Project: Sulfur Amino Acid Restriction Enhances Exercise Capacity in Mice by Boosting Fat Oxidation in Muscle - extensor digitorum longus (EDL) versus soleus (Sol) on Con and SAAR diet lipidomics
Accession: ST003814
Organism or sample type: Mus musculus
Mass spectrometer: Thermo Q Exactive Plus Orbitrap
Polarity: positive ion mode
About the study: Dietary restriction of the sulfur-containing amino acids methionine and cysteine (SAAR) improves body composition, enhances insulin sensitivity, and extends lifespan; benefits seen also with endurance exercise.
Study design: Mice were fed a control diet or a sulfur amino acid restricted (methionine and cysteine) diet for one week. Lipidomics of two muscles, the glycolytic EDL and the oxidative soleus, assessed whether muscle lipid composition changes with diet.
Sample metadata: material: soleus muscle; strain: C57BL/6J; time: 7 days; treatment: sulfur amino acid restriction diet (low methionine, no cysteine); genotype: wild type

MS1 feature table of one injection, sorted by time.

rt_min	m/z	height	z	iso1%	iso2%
16.99	749.749	8.4e5	1	59	-
16.99	804.669	6.6e5	1	62	-
16.99	619.527	6.5e5	1	40	-
16.99	747.733	6.1e5	1	50	-
16.99	862.713	3.3e5	-	-	-
16.99	493.388	3.3e5	-	-	-
16.99	633.505	3.0e5	-	-	-
17.02	548.503	1.7e6	1	42	-
17.02	936.749	1.6e6	1	73	-
17.02	858.693	1.1e6	1	56	18
17.02	786.659	1.0e6	1	56	-
17.02	535.544	9.2e5	1	40	-
17.02	808.702	7.7e5	1	67	-
17.02	552.571	6.3e5	1	35	-
17.02	855.668	3.5e5	-	-	-
17.04	774.659	2.6e6	1	49	13
17.04	732.613	9.5e5	1	45	-
17.04	581.550	9.2e5	1	37	-
17.04	788.676	7.1e5	1	60	-
17.04	709.536	7.0e5	1	53	-
17.04	951.725	4.0e5	1	50	-
17.04	563.539	3.7e5	-	-	-
17.06	645.543	7.0e5	-	-	-
17.06	339.289	6.6e5	-	-	-
17.09	763.468	4.6e5	-	-	-
17.09	623.560	4.0e5	-	-	-
17.09	355.284	3.5e5	-	-	-
17.11	682.598	1.8e6	-	-	-
17.11	738.661	1.7e6	1	57	-
17.11	605.550	1.3e6	1	41	-
17.11	690.602	1.1e6	1	49	-
17.11	980.277	1.0e6	1	95	75
17.11	856.723	6.3e5	1	69	-
17.11	695.592	5.7e5	-	-	-
17.11	702.648	5.1e5	-	-	-
17.11	726.624	4.6e5	1	54	-
17.11	696.613	4.1e5	-	-	-
17.11	719.592	3.6e5	-	-	-
17.13	501.430	1.9e6	1	33	-
17.13	710.628	1.8e6	1	50	-
17.13	659.521	1.8e6	1	43	-
17.13	381.299	1.1e6	1	24	-
17.13	843.730	1.0e6	1	59	-
17.13	549.488	9.3e5	1	35	-
17.13	881.683	7.0e5	1	60	-
17.13	668.654	4.9e5	-	-	-
17.13	846.292	4.8e5	1	67	50
17.16	549.560	7.8e5	1	37	-
17.16	566.586	6.4e5	1	46	-
17.16	670.576	5.5e5	1	52	-
17.16	624.628	4.2e5	-	-	-
17.16	592.509	3.9e5	-	-	-
17.16	445.367	3.1e5	-	-	-
17.18	868.723	9.4e5	1	60	-
17.18	655.483	8.2e5	1	53	-
17.18	888.728	3.8e5	-	-	-
17.20	586.461	7.7e5	1	45	-
17.20	672.593	4.3e5	-	-	-
17.20	882.765	3.3e5	-	-	-
17.23	962.764	1.4e6	1	63	-
17.23	846.694	9.3e5	1	53	-
17.23	758.382	6.6e5	1	37	-
17.23	912.747	5.6e5	-	-	-
17.23	835.505	5.1e5	-	-	-
17.25	600.477	8.5e5	1	50	-
17.25	723.732	7.4e5	1	48	-
17.25	795.627	6.4e5	1	57	-
17.25	409.330	6.4e5	-	-	-
17.25	658.610	5.4e5	1	51	-
17.25	913.750	5.4e5	-	-	-
17.25	864.728	4.9e5	-	-	-
17.25	547.345	3.4e5	-	-	-
17.25	621.628	3.3e5	-	-	-
17.27	818.685	5.9e5	1	51	-
17.27	662.644	3.9e5	-	-	-
17.30	708.612	3.1e6	1	49	11
17.30	907.699	1.2e6	1	54	-
17.30	642.566	9.4e5	1	46	-
17.30	745.608	6.7e5	1	70	-
17.30	927.725	5.1e5	-	-	-
17.30	894.691	4.6e5	1	50	-
17.32	685.536	2.7e6	1	41	12
17.32	536.576	2.4e6	1	30	-
17.32	575.503	1.3e6	1	38	-
17.32	407.315	1.1e6	1	32	-
17.32	754.597	9.5e5	1	56	-
17.32	383.315	9.5e5	-	-	-
17.32	721.607	8.8e5	1	45	-
17.32	623.680	5.8e5	1	36	-
17.32	818.831	3.9e5	1	74	-
17.32	681.151	3.2e5	-	-	-
17.34	837.615	2.1e6	1	54	16
17.34	924.720	1.6e6	1	55	-
17.34	938.735	8.5e5	1	69	-
17.34	752.639	8.4e5	1	44	-
17.34	854.641	6.6e5	1	62	-
17.34	571.354	5.8e5	-	-	-
17.34	722.628	5.4e5	1	45	-
17.34	950.743	4.6e5	-	-	-
17.34	692.617	3.3e5	-	-	-
17.39	846.659	2.7e6	1	64	26
17.39	898.726	5.1e5	1	78	-
17.39	857.683	3.7e5	-	-	-
17.39	794.617	3.5e5	-	-	-
17.41	830.663	1.4e6	1	56	-
17.41	810.717	1.3e6	1	52	-
17.41	771.623	7.9e5	-	-	-
17.41	806.686	5.6e5	1	60	-
17.41	512.300	4.5e5	-	-	-
17.41	925.779	3.1e5	-	-	-
17.44	938.764	1.8e6	1	84	28
17.44	711.551	1.5e6	1	54	-
17.44	890.743	1.3e6	1	60	-
17.44	778.654	8.9e5	1	43	-
17.44	818.734	7.3e5	-	-	-
17.44	490.461	7.2e5	-	-	-
17.44	984.822	6.2e5	1	69	-
17.44	972.822	5.8e5	1	64	-
17.44	748.644	5.6e5	1	51	-
17.44	601.519	4.9e5	-	-	-
17.44	565.602	4.6e5	-	-	-
17.44	882.717	4.4e5	-	-	-
17.44	568.565	3.9e5	-	-	-
17.44	845.722	3.8e5	-	-	-
17.44	782.569	3.5e5	-	-	-
17.44	953.740	3.1e5	-	-	-
17.46	933.714	1.4e6	1	59	-
17.46	908.781	1.1e6	-	-	-
17.46	956.790	9.8e5	1	59	-
17.46	574.461	9.3e5	1	41	-
17.46	748.789	8.4e5	1	60	-
17.46	747.624	7.0e5	1	50	-
17.46	768.669	4.7e5	-	-	-
17.46	638.644	4.6e5	-	-	-
17.46	920.791	3.5e5	-	-	-
17.46	900.764	3.3e5	-	-	-
17.46	801.696	3.2e5	-	-	-
17.48	883.699	1.7e6	1	57	-
17.48	964.780	1.5e6	1	69	22
17.48	948.821	1.5e6	1	74	19
17.48	832.701	1.1e6	1	57	-
17.48	641.302	8.0e5	-	-	-
17.48	608.633	6.4e5	-	-	-
17.48	860.677	5.3e5	1	65	55
17.48	920.310	5.1e5	1	70	67
17.48	998.837	5.0e5	-	-	-
17.48	846.727	3.6e5	-	-	-
17.50	672.626	7.8e5	-	-	-
17.50	828.714	7.6e5	-	-	-
17.50	501.429	5.5e5	-	-	-
17.50	670.540	4.4e5	-	-	-
17.50	614.494	4.0e5	-	-	-
17.50	906.811	3.6e5	1	60	-
17.53	737.748	1.9e6	1	57	-
17.53	916.759	1.0e6	1	66	-
17.53	264.268	4.6e5	-	-	-
17.53	819.737	4.4e5	-	-	-
17.53	796.631	4.2e5	-	-	-
17.53	786.639	4.2e5	1	70	-
17.53	723.732	3.8e5	-	-	-
17.53	313.273	3.0e5	-	-	-
17.55	590.493	1.4e6	1	48	-
17.55	751.764	9.2e5	-	-	-
17.55	794.685	6.9e5	1	53	-
17.55	816.704	6.9e5	1	57	-
17.55	841.690	5.7e5	-	-	-
17.55	583.565	3.9e5	-	-	-
17.57	778.534	3.0e6	1	55	-
17.57	724.488	2.5e6	1	49	-
17.57	752.519	2.4e6	1	50	11
17.57	623.367	2.3e6	1	42	-
17.57	802.691	1.7e6	1	60	-
17.57	960.821	1.5e6	1	67	-
17.57	780.550	1.4e6	1	57	-
17.57	827.711	1.4e6	-	-	-
17.57	684.612	1.2e6	-	-	-
17.57	682.429	9.5e5	-	-	-
17.57	814.690	7.1e5	-	-	-
17.57	737.483	6.2e5	-	-	-
17.57	511.242	5.2e5	-	-	-
17.57	760.645	4.4e5	-	-	-
17.57	343.054	3.9e5	-	-	-
17.57	455.180	3.8e5	-	-	-
17.57	634.650	3.7e5	-	-	-
17.57	738.503	3.6e5	-	-	-
17.60	740.676	1.8e6	1	54	-
17.60	812.733	8.3e5	-	-	-
17.60	563.575	6.8e5	1	49	-
17.60	288.289	6.6e5	-	-	-
17.60	580.602	6.5e5	1	39	-
17.60	667.613	6.5e5	-	-	-
17.60	341.304	6.4e5	-	-	-
17.60	744.613	5.2e5	-	-	-
17.60	728.640	4.9e5	-	-	-
17.60	768.514	3.8e5	-	-	-
17.60	909.736	3.6e5	-	-	-
17.60	647.558	3.5e5	-	-	-
17.60	567.305	3.3e5	-	-	-
17.62	858.717	2.1e6	1	52	-
17.62	383.315	1.5e6	1	22	-
17.62	712.644	1.5e6	-	-	-
17.62	824.654	1.4e6	1	61	-
17.62	551.503	9.1e5	1	41	-
17.62	532.411	8.7e5	-	-	-
17.62	866.743	6.7e5	1	62	-
17.62	661.537	4.6e5	-	-	-
17.62	945.788	4.4e5	-	-	-
17.62	272.245	3.1e5	-	-	-
17.64	974.837	2.2e6	1	69	-
17.64	986.837	2.0e6	1	71	-
17.64	588.477	1.5e6	-	-	-
17.64	952.758	1.1e6	1	69	-
17.64	668.618	9.0e5	-	-	-
17.64	411.346	5.7e5	-	-	-
17.64	718.616	5.2e5	-	-	-
17.64	976.816	4.6e5	1	73	-
17.64	791.499	4.1e5	-	-	-
17.64	887.727	4.0e5	-	-	-
17.64	933.828	3.9e5	-	-	-
17.64	820.701	3.5e5	-	-	-
17.64	947.811	3.1e5	-	-	-
17.67	549.487	1.2e6	1	36	-
17.67	908.733	6.6e5	-	-	-
17.67	925.789	4.0e5	-	-	-
17.69	834.717	2.3e6	1	57	-
17.69	723.623	1.0e6	1	52	-
17.69	867.705	9.0e5	1	61	-
17.69	876.764	8.9e5	1	60	-
17.69	747.624	6.3e5	-	-	-
17.69	664.696	6.2e5	1	44	-
17.69	821.721	6.2e5	1	51	-
17.69	650.680	5.2e5	-	-	-
17.69	494.529	3.8e5	-	-	-
17.69	810.680	3.6e5	-	-	-
17.69	810.600	3.2e5	-	-	-
17.71	854.745	2.4e6	-	-	-
17.71	687.551	1.6e6	1	49	-
17.71	577.518	1.3e6	1	40	-
17.71	754.655	1.0e6	1	55	-
17.71	724.644	7.1e5	1	43	-
17.71	932.825	4.9e5	-	-	-
17.71	537.915	4.1e5	-	-	-
17.71	547.472	3.7e5	-	-	-
17.74	756.612	2.3e6	1	54	-
17.74	409.330	2.2e6	1	25	-
17.74	892.759	1.7e6	1	60	-
17.74	958.806	1.6e6	1	63	-
17.74	577.591	7.1e5	1	40	-
17.74	770.628	6.2e5	-	-	-
17.74	793.610	5.6e5	-	-	-
17.74	652.659	3.6e5	-	-	-
17.76	594.618	6.8e5	1	42	-
17.76	954.810	6.0e5	1	53	-
17.76	637.623	4.1e5	-	-	-
17.76	951.702	3.6e5	-	-	-
17.76	437.362	3.6e5	-	-	-
17.76	971.802	3.3e5	-	-	-
17.78	529.461	1.8e6	1	41	-
17.78	902.779	8.0e5	1	54	-
17.78	951.803	6.1e5	-	-	-
17.78	749.546	4.0e5	-	-	-
17.78	468.382	3.5e5	-	-	-
17.78	800.653	3.3e5	-	-	-
17.81	736.644	2.7e6	1	56	-
17.81	713.567	1.5e6	1	52	-
17.81	814.669	1.5e6	1	63	-
17.81	664.659	1.0e6	-	-	-
17.81	780.670	7.3e5	1	63	-
17.81	699.602	5.7e5	-	-	-
17.81	919.736	4.6e5	-	-	-
17.81	863.536	4.2e5	-	-	-
17.81	772.622	3.7e5	-	-	-
17.81	874.725	3.5e5	-	-	-
17.81	822.680	3.1e5	-	-	-
17.83	575.503	1.3e6	1	48	-
17.83	749.639	7.5e5	1	47	-
17.83	435.346	6.4e5	-	-	-
17.83	773.639	6.3e5	1	54	-
17.83	782.628	5.8e5	1	62	-
17.83	300.231	4.9e5	-	-	-
17.83	860.878	3.6e5	-	-	-
17.83	930.956	3.1e5	-	-	-
17.85	670.597	2.5e6	1	35	-
17.85	699.547	1.1e6	1	49	-
17.85	786.651	9.9e5	1	65	-
17.85	847.738	7.7e5	1	61	-
17.85	800.669	7.0e5	-	-	-
17.85	978.775	5.7e5	1	64	-
17.85	786.413	3.8e5	-	-	-
17.85	966.791	3.3e5	-	-	-
17.85	572.524	3.1e5	-	-	-
17.88	918.775	1.8e6	1	68	-
17.88	758.629	1.6e6	1	51	-
17.88	885.714	1.6e6	1	50	-
17.88	962.837	1.3e6	1	65	-
17.88	829.727	1.2e6	1	58	-
17.88	893.721	1.0e6	1	65	-
17.88	900.741	9.6e5	1	53	-
17.88	950.837	8.1e5	1	69	-
17.88	844.709	7.0e5	-	-	-
17.88	980.827	6.2e5	1	62	-
17.88	934.840	6.1e5	1	75	-
17.88	573.487	5.4e5	-	-	-
17.88	258.278	5.4e5	-	-	-
17.88	314.247	4.4e5	-	-	-
17.88	828.650	3.6e5	-	-	-
17.97	976.853	1.9e6	1	69	23
17.97	818.720	1.7e6	1	49	-
17.97	602.493	1.7e6	1	51	16
17.97	956.789	1.5e6	1	62	-
17.97	271.241	1.5e6	1	21	-
17.97	816.706	1.2e6	1	58	-
17.97	843.706	1.2e6	-	-	-
17.97	930.810	1.2e6	1	60	-
17.97	589.481	7.8e5	-	-	-
17.97	762.660	7.7e5	1	63	-
17.97	739.583	6.7e5	1	45	-
17.97	601.518	6.1e5	-	-	-
17.97	522.560	5.1e5	-	-	-
17.97	910.788	5.1e5	-	-	-
17.97	873.752	4.8e5	-	-	-
17.97	852.765	4.1e5	1	58	-
17.97	369.351	3.8e5	-	-	-
17.97	600.477	3.6e5	-	-	-
17.97	927.705	3.2e5	-	-	-
17.99	746.628	2.1e6	1	46	-
17.99	962.677	6.9e5	1	58	-
17.99	948.822	4.5e5	1	60	-
17.99	255.210	3.1e5	-	-	-
18.02	544.508	3.0e6	1	41	9
18.02	988.853	1.5e6	1	71	-
18.02	954.774	1.3e6	1	60	-
18.02	878.779	8.6e5	1	58	-
18.02	626.571	7.9e5	1	37	-
18.02	790.836	7.0e5	1	51	-
18.02	944.791	4.6e5	-	-	-
18.02	739.702	4.4e5	-	-	-
18.04	855.743	2.7e6	1	62	-
18.04	527.482	7.2e5	1	41	-
18.04	613.447	6.9e5	-	-	-
18.04	636.664	5.7e5	-	-	-
18.04	976.693	3.9e5	1	67	-
18.06	869.722	2.3e6	1	63	-
18.06	570.545	6.4e5	-	-	-
18.06	936.804	5.0e5	-	-	-
18.06	934.751	3.8e5	-	-	-
18.06	812.734	3.2e5	-	-	-
18.09	840.764	2.9e6	1	58	23
18.09	937.745	2.9e6	1	67	-
18.09	772.644	1.5e6	1	55	-
18.09	583.425	1.3e6	1	35	-
18.09	894.775	6.5e5	1	77	-
18.09	615.497	4.7e5	-	-	-
18.09	831.725	4.3e5	-	-	-
18.09	599.503	4.0e5	-	-	-
18.09	553.519	3.3e5	-	-	-
18.09	705.601	3.3e5	-	-	-
18.09	844.737	3.0e5	-	-	-
18.11	883.779	2.9e6	1	31	-
18.11	956.826	2.0e6	1	68	-
18.11	960.820	1.8e6	1	60	-
18.11	842.665	1.5e6	1	70	26
18.11	768.708	1.2e6	1	53	-
18.11	904.795	1.1e6	1	66	-
18.11	551.503	8.5e5	1	41	-
18.11	740.676	7.9e5	1	51	-
18.11	529.461	5.1e5	-	-	-
18.11	689.568	3.9e5	-	-	-
18.11	842.721	3.6e5	-	-	-
18.11	823.738	3.1e5	-	-	-
18.13	980.790	6.1e5	1	60	-
18.13	794.617	5.2e5	1	52	-
18.13	986.874	3.2e5	1	68	-
18.16	920.790	1.4e6	1	68	-
18.16	948.857	1.0e6	1	55	25
18.16	968.827	8.8e5	1	62	-
18.16	818.735	7.3e5	1	35	-
18.16	936.857	5.5e5	1	67	-
18.16	584.561	4.8e5	-	-	-
18.18	748.644	3.0e6	1	47	-
18.18	766.691	2.9e6	1	54	-
18.18	958.805	2.4e6	1	61	-
18.18	895.737	2.2e6	1	64	-
18.18	577.518	1.6e6	1	44	-
18.18	982.842	1.2e6	1	68	-
18.18	715.583	1.1e6	1	46	-
18.18	739.664	1.0e6	-	-	-
18.18	411.346	9.3e5	1	37	-
18.18	849.754	9.1e5	1	55	-
18.18	940.795	9.1e5	1	51	-
18.18	784.644	8.4e5	1	71	-
18.18	782.686	6.0e5	-	-	-
18.18	996.858	5.5e5	1	63	-
18.18	678.711	5.3e5	-	-	-
18.18	874.748	5.1e5	-	-	-
18.18	591.607	4.4e5	-	-	-
18.18	751.654	4.1e5	-	-	-
18.18	994.843	3.8e5	1	79	-
18.18	790.702	3.6e5	-	-	-
18.18	891.705	3.2e5	-	-	-
